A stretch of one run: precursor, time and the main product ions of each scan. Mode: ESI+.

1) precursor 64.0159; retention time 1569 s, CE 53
64.0186:100

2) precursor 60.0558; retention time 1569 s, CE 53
60.0448:26,
60.0561:100,
60.0812:26

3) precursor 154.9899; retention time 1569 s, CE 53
62.8875:66,
83.9026:59,
114.0921:100,
133.0046:58

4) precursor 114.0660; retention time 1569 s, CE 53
106.0355:32,
111.0701:28,
114.0665:100

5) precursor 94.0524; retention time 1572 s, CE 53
50.9067:62,
52.0187:72,
54.0344:100,
73.9775:74,
79.9272:78

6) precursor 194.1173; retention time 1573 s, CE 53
55.9807:17,
58.0657:34,
107.0496:100,
135.0449:61,
194.1178:25

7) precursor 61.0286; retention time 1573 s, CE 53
61.0401:100

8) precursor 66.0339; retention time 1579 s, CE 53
53.7287:6,
59.1136:6,
61.0549:7,
66.0342:100

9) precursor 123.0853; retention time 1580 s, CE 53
50.5616:34,
73.6537:41,
73.8926:40,
80.0498:100,
95.5238:44,
96.0444:79

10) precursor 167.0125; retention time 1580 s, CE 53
50.8543:84,
58.5520:73,
69.2856:83,
73.1110:92,
75.6267:79,
82.6057:73,
88.4002:90,
91.9509:100,
118.7720:91,
129.6359:88

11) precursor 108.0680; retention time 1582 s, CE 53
53.0585:71,
53.3182:72,
60.9770:100,
76.0369:80

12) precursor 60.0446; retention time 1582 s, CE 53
60.0449:28,
60.0561:100,
60.0812:25

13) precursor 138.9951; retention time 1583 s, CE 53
53.2007:61,
56.3601:62,
57.7278:68,
70.6516:100,
73.1279:77,
75.2785:83,
76.7807:89,
86.8727:79,
96.0685:94,
135.7288:79

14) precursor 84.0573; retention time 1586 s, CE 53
56.0500:100,
61.9308:30

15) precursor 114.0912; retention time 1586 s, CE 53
114.0666:89,
114.0918:100

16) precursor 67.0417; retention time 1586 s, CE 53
54.1307:100

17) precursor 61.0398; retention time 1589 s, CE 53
56.2683:3,
57.4482:3,
58.8735:3,
61.0401:100

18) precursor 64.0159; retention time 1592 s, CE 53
51.1712:81,
54.3048:83,
54.6234:79,
55.0159:79,
55.4487:84,
56.4694:83,
62.2306:85,
62.3176:86,
62.4890:87,
64.0186:100

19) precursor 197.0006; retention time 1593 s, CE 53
58.9925:80,
91.4188:67,
114.5673:100,
165.2056:83

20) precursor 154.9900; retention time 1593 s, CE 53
52.4480:73,
56.3121:77,
67.0179:76,
68.1093:79,
91.3594:98,
106.4844:85,
109.4244:92,
112.6546:77,
114.0918:100

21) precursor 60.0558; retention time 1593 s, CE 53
60.0449:33,
60.0561:100,
60.0812:26

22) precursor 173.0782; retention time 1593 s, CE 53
86.0969:77,
94.0222:77,
99.1027:67,
101.8646:69,
102.9873:74,
173.0786:100

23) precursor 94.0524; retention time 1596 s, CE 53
51.0620:49,
52.0028:57,
52.0186:61,
54.0344:100,
56.0411:52

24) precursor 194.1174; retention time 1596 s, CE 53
58.0656:40,
67.8933:29,
91.0544:28,
107.0497:100,
135.0445:63,
194.1179:65

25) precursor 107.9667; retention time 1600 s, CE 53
56.4842:89,
57.8514:100,
59.5559:82

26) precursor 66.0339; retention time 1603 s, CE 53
59.1374:6,
66.0342:100

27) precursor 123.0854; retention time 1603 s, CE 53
61.9838:41,
63.9138:40,
80.0495:58,
96.0444:100

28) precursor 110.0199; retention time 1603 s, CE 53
54.7730:78,
70.6323:96,
84.6150:92,
99.6134:100

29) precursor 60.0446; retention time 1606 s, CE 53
60.0449:38,
60.0561:100,
60.0812:29

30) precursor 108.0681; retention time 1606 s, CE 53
54.0514:100,
54.2381:86,
59.6908:84,
67.4325:90,
72.9288:97

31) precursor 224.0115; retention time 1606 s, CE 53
55.9348:15,
56.9427:99,
72.9375:100,
90.9479:23,
113.9640:53,
125.0159:87,
131.9750:38,
141.9589:11,
159.9697:27,
207.0585:15

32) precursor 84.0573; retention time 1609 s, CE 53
56.0499:100,
69.0571:66

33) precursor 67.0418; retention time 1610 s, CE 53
50.9229:100,
54.6137:83

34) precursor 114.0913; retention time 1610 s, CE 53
60.4995:17,
114.0916:100

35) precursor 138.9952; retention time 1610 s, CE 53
50.2185:99,
85.3382:100

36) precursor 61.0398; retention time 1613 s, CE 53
51.8432:3,
52.4412:4,
58.4382:3,
61.0401:100

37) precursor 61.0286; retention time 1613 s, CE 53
55.0291:100

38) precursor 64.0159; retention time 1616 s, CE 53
50.2467:100

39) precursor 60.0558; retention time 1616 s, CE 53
60.0448:44,
60.0561:100,
60.0812:27

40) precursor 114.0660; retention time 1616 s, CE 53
55.3788:43,
63.3181:40,
91.9509:50,
114.0668:100

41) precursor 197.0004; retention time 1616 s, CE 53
63.9037:61,
72.9375:100,
96.9150:65,
109.0771:80,
130.0353:79,
174.1979:79

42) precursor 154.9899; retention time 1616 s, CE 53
62.3548:65,
70.1991:75,
91.3282:92,
92.4438:77,
96.3482:88,
148.2937:100

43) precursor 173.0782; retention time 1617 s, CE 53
50.1239:29,
58.1917:35,
63.6916:32,
64.4547:35,
66.0884:32,
75.0988:37,
86.0968:100

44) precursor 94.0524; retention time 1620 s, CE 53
54.0344:100,
61.9222:62,
72.9733:72,
85.9722:62

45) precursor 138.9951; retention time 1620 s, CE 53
51.8813:87,
52.8758:74,
64.5533:100,
66.3444:78,
81.2133:97,
81.7366:78,
84.2893:92,
118.1965:85,
121.4473:81

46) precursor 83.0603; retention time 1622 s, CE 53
74.0968:61,
83.0605:100

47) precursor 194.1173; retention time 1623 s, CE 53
79.0544:29,
107.0494:100,
135.0452:47,
194.1169:40

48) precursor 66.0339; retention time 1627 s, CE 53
50.2425:5,
58.6718:6,
66.0342:100

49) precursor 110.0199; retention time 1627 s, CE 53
61.2106:81,
99.8451:90,
105.2499:100

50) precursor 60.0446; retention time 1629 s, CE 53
60.0449:62,
60.0561:100,
60.0812:28

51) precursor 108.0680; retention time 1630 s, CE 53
68.6748:79,
73.5854:92,
90.2908:94,
90.8376:100,
91.9496:97

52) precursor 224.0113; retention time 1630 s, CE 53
55.9349:13,
56.9428:98,
72.9374:100,
90.9479:24,
113.9641:59,
125.0157:58,
131.9747:34,
141.9585:10,
154.9909:8,
207.0587:10

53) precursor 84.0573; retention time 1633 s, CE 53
56.0500:100,
57.0617:71,
74.0966:70

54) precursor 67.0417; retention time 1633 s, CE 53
52.0254:100,
64.0305:99

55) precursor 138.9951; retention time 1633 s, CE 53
52.7466:85,
53.3700:88,
66.8712:100,
68.9408:81,
69.8052:94,
73.9203:84,
127.8415:88

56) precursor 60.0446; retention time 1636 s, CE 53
50.8359:100

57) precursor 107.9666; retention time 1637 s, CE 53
54.0790:75,
58.5214:75,
74.0482:78,
78.6223:100,
90.2187:91,
104.7395:89

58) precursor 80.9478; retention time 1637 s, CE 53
53.9980:15,
54.0344:100,
68.9023:3,
72.0636:3

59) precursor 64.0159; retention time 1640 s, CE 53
52.4517:99,
56.1569:100,
59.1400:78

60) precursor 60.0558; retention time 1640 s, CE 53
60.0449:75,
60.0561:100,
60.0812:30

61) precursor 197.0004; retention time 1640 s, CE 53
68.9696:78,
72.9376:100,
109.0938:70,
182.1789:90

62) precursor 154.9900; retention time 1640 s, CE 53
50.5324:64,
54.3147:72,
65.9678:85,
80.3176:100,
85.9049:74,
151.0252:98

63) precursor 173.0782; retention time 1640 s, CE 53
86.0967:100,
91.9513:86,
127.8897:68,
161.8860:72

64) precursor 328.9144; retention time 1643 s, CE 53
54.2076:78,
71.1030:81,
77.3485:77,
83.3192:87,
92.8125:86,
105.1727:100,
106.8113:90,
233.4057:93,
277.7035:87,
323.9843:97

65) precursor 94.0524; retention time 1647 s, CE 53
51.0666:59,
52.0187:57,
54.0344:100,
54.9651:61,
85.9028:69

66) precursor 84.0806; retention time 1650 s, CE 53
56.0500:69,
84.0812:100

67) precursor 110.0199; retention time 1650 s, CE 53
51.0587:96,
63.0352:91,
101.9730:100

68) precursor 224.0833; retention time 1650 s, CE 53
55.9349:16,
56.9427:98,
72.9374:100,
90.9481:24,
113.9640:57,
125.0157:70,
131.9747:31,
159.9695:19,
182.9862:12,
207.0580:11

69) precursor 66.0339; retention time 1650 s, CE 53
51.3517:6,
55.5737:7,
66.0342:100

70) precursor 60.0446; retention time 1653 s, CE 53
56.0110:1,
60.0449:100

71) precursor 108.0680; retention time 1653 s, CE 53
62.0124:85,
71.6982:85,
84.2246:87,
88.1457:100

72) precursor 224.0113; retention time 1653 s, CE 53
55.9350:13,
56.9427:100,
72.9374:73,
90.9480:19,
113.9641:49,
125.0158:42,
131.9743:21,
141.9591:9,
154.9907:12,
159.9698:14

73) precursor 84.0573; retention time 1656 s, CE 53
56.0499:100,
78.9922:44

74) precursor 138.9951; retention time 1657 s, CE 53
51.0761:70,
59.9748:94,
64.4687:87,
80.2501:80,
88.1409:90,
88.3815:100

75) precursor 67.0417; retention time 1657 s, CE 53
54.1105:86,
54.9000:84,
55.4897:100,
55.9399:82

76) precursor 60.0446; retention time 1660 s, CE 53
50.0878:84,
53.8528:100,
53.8747:91,
55.2201:95,
56.1686:94

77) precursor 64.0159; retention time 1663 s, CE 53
54.8076:46,
55.5369:60,
59.4832:60,
61.7242:59,
64.0186:100

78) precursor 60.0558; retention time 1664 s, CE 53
60.0449:100,
60.0561:79,
60.0812:26

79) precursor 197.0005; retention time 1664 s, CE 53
55.2618:57,
71.3153:64,
72.9375:100,
73.2884:62,
113.9645:91,
116.7988:70,
138.6506:82,
177.7289:74

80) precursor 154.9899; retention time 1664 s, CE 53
53.2637:66,
54.2895:70,
54.2920:88,
60.0793:76,
86.7865:95,
91.9491:89,
102.3027:92,
139.2612:100,
140.2110:89

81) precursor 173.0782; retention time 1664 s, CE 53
60.6022:31,
60.9669:29,
68.6159:35,
73.6067:32,
86.0967:100

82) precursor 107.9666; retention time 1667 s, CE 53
51.3976:82,
54.7787:86,
66.4784:84,
75.3020:89,
85.6515:100

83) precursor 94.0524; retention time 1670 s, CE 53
54.0344:88,
59.1623:100,
69.2221:86,
77.4498:86,
79.7179:92,
84.4043:83

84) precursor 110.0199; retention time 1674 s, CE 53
91.9479:100

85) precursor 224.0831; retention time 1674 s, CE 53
55.9349:12,
56.9427:94,
72.9373:100,
90.9480:21,
113.9642:53,
125.0080:9,
125.0155:57,
131.9747:30,
134.9895:9,
159.9696:15

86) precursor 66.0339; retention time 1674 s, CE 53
53.4825:6,
57.2201:7,
59.7625:6,
60.4914:5,
63.3799:5,
66.0341:100

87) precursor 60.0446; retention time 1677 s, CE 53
60.0448:100,
60.0561:54,
60.0812:20

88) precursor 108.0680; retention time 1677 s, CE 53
53.6293:77,
54.0274:70,
62.1306:63,
65.8297:100,
74.6182:83,
81.8850:73,
87.8701:74

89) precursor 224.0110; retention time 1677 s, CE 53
55.9347:9,
56.9427:100,
72.9374:90,
90.9479:20,
113.9641:51,
125.0155:57,
128.0622:10,
131.9747:27,
141.9585:10,
159.9695:15

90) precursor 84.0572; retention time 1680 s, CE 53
56.0500:100,
56.4763:50,
56.7604:47,
67.5368:50,
75.4583:54

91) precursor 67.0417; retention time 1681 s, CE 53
58.8533:100

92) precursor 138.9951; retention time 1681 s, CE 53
86.4732:100,
92.5048:91,
96.9837:93,
98.1947:88,
98.2390:85,
122.5851:84

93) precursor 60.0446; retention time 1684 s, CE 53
59.6637:100

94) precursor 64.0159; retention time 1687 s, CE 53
60.4384:100,
64.0183:92

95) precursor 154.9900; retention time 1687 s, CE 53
52.1380:74,
53.1011:78,
78.4639:81,
80.2645:74,
84.3076:85,
84.3267:84,
97.5809:78,
132.6487:84,
137.5313:100,
152.4604:98

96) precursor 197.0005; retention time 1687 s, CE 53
51.6385:46,
53.2398:57,
68.8795:61,
72.9375:100,
80.6048:57,
81.6373:55,
84.6374:56,
98.2266:60,
101.3873:57

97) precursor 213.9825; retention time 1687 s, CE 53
58.9154:8,
90.9036:100,
106.0451:9,
149.9413:21

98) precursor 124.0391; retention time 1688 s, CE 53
108.0981:46,
124.0399:100

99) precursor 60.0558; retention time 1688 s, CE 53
60.0449:100,
60.0561:35,
60.0812:16

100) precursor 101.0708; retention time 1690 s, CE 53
58.0292:10,
59.0325:7,
60.0449:100

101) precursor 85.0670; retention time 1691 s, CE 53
62.4960:86,
63.3061:100,
64.0567:87

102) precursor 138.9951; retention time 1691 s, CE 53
58.9291:77,
84.5082:100,
92.7122:94,
101.8521:94,
102.9257:91

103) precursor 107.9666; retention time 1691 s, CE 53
60.9135:86,
76.2796:100,
88.8435:94

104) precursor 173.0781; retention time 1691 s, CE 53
51.7819:41,
80.5872:45,
82.4278:49,
83.6816:52,
86.0967:100,
100.7943:48,
126.8015:48,
151.0035:52,
169.1405:50

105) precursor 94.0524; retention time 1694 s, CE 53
52.2524:38,
54.0343:100,
62.3382:38

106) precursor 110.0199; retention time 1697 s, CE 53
56.1130:100,
56.4923:90,
62.6003:91,
103.9296:97,
105.0820:94

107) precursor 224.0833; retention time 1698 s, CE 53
56.9427:100,
72.9374:88,
90.9481:19,
113.9639:42,
125.0159:32,
131.9745:23,
154.9911:15,
159.9694:14,
182.9873:9,
207.0586:10

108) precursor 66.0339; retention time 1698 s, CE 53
66.0342:100

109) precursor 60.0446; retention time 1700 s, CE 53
60.0449:100,
60.0561:32,
60.0812:16

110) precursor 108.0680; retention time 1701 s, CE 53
53.5016:97,
57.3909:100,
60.9470:93,
74.2999:91

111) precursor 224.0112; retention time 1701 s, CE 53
55.9349:10,
56.9427:100,
72.9374:97,
90.9479:24,
113.9642:57,
125.0157:39,
131.9745:37,
153.0262:7,
159.9699:16,
182.9848:7

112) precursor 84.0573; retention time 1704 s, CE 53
56.0499:100

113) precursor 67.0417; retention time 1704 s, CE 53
57.2676:100,
57.2837:92

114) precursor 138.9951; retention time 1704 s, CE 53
69.1999:96,
90.7861:100

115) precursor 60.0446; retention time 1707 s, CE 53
52.6430:99,
58.4167:100

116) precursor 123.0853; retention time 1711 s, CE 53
68.0577:7,
78.0343:4,
80.0497:16,
95.0686:7,
96.0750:10,
123.0859:100

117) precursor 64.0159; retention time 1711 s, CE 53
59.7644:55,
61.2170:62,
64.0184:100

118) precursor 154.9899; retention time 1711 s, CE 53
55.7197:100,
126.6410:100,
151.7078:95

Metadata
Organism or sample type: Rattus norvegicus
Acquired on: Thermo Q Exactive Orbitrap
Preparation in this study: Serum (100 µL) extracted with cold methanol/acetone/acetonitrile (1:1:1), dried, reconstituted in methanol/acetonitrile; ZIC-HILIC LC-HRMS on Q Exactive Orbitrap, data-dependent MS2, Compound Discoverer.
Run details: material: serum; time: 3 weeks treatment; health: control (group housed); treatment: vehicle (saline); group: Control
Project: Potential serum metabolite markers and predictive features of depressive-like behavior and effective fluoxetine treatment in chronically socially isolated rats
